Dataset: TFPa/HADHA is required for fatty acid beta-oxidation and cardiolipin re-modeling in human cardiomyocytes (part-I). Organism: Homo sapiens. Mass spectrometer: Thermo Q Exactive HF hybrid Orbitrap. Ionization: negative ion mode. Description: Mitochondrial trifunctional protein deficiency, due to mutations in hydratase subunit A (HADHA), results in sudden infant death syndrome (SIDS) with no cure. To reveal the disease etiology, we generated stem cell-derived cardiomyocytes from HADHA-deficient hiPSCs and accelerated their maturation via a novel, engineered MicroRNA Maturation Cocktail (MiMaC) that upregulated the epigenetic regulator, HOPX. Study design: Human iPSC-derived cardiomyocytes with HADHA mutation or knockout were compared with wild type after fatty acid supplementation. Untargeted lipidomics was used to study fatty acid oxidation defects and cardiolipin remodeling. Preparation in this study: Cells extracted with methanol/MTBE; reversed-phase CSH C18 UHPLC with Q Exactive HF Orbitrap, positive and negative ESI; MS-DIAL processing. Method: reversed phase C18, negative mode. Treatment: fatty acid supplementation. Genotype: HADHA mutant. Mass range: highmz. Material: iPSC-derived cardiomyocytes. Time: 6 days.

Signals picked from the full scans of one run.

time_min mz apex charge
12.22 1298.0088 2.5e4 -
12.22 1439.1227 2.3e4 -
12.22 1572.7040 2.3e4 1
12.22 1299.0994 2.1e4 -
12.22 1296.3255 2.1e4 -
12.22 1530.2288 1.9e4 -
12.22 1589.7305 1.8e4 -
12.22 1450.1222 1.8e4 -
12.22 1353.3806 1.6e4 -
12.22 1302.2976 1.5e4 -
12.22 1460.1556 2.5e4 -
12.22 1294.3372 2.1e4 -
12.23 1600.7354 5.2e4 -
12.23 1321.0539 4.5e4 -
12.23 1223.2809 4.0e4 1
12.23 1412.1010 3.4e4 -
12.23 1417.1495 2.9e4 -
12.23 1539.1903 2.8e4 -
12.23 1455.1422 1.7e4 -
12.23 1309.3555 1.7e4 -
12.23 1214.2024 1.7e4 -
12.23 1719.3478 1.5e4 -
12.23 1642.3580 2.2e4 -
12.23 1581.1348 2.1e4 -
12.23 1304.0609 2.0e4 -
12.24 1394.2497 8.9e4 1
12.24 1211.2852 2.0e4 -
12.24 1295.3415 1.9e4 -
12.25 1332.0946 9.7e4 -
12.25 1669.3951 6.1e4 -
12.25 1479.1298 6.0e4 -
12.25 1503.2142 4.5e4 -
12.25 1586.7198 4.4e4 -
12.25 1588.7274 3.9e4 -
12.25 1357.1234 3.8e4 -
12.25 1438.2755 3.7e4 1
12.25 1381.0037 3.7e4 -
12.25 1321.9692 3.4e4 -
12.25 1284.0809 3.4e4 1
12.25 1342.1061 2.9e4 -
12.25 1570.3155 2.8e4 -
12.25 1537.1792 2.8e4 1
12.25 1424.2609 2.3e4 1
12.25 1252.9699 2.3e4 -
12.25 1353.1282 2.2e4 -
12.25 1556.1268 2.0e4 -
12.25 1381.4164 1.7e4 -
12.25 1215.2044 1.7e4 -
12.25 1331.3380 1.6e4 -
12.26 1519.1670 8.5e4 1
12.26 1239.0385 6.6e4 -
12.26 1601.7393 6.4e4 -
12.26 1628.7676 5.1e4 -
12.26 1238.3132 4.9e4 1
12.26 1411.1117 4.6e4 -
12.26 1685.4108 4.6e4 1
12.26 1264.3235 4.6e4 1
12.26 1488.2277 4.5e4 -
12.26 1544.2423 3.4e4 -
12.26 1461.1641 3.0e4 1
12.26 1614.7511 3.0e4 -
12.26 1572.3205 2.9e4 -
12.26 1225.3000 2.6e4 1
12.26 1721.3667 2.2e4 -
12.26 1469.0764 2.2e4 -
12.26 1532.2302 2.1e4 1
12.26 1229.0218 2.1e4 -
12.26 1338.3725 2.0e4 -
12.26 1502.1383 2.0e4 -
12.26 1351.9924 2.0e4 -
12.26 1645.7942 1.9e4 -
12.26 1424.1194 1.8e4 -
12.26 1506.1790 1.8e4 -
12.26 1422.0462 1.7e4 -
12.26 1230.2279 1.6e4 -
12.26 1308.3533 1.5e4 -
12.26 1486.0960 1.5e4 -
12.26 1504.1411 2.2e4 -
12.26 1242.2306 1.8e4 1
12.26 1228.0205 1.5e4 -
12.27 1400.1291 8.0e4 1
12.27 1478.1242 7.2e4 -
12.27 1522.1775 6.8e4 -
12.27 1390.0494 6.5e4 -
12.27 1399.1689 5.6e4 -
12.27 1630.7738 4.3e4 -
12.27 1216.9679 4.2e4 -
12.27 1319.0321 4.1e4 -
12.27 1356.1209 3.8e4 -
12.27 1627.3473 3.5e4 -
12.27 1643.3588 3.3e4 -
12.27 1344.1126 3.3e4 -
12.27 1502.2118 3.2e4 -
12.27 1210.2791 3.0e4 -
12.27 1481.1504 2.9e4 1
12.27 1562.2023 2.5e4 -
12.27 1236.2949 2.5e4 1
12.27 1336.3845 2.3e4 -
12.27 1241.0419 2.3e4 -
12.27 1505.1968 2.3e4 -
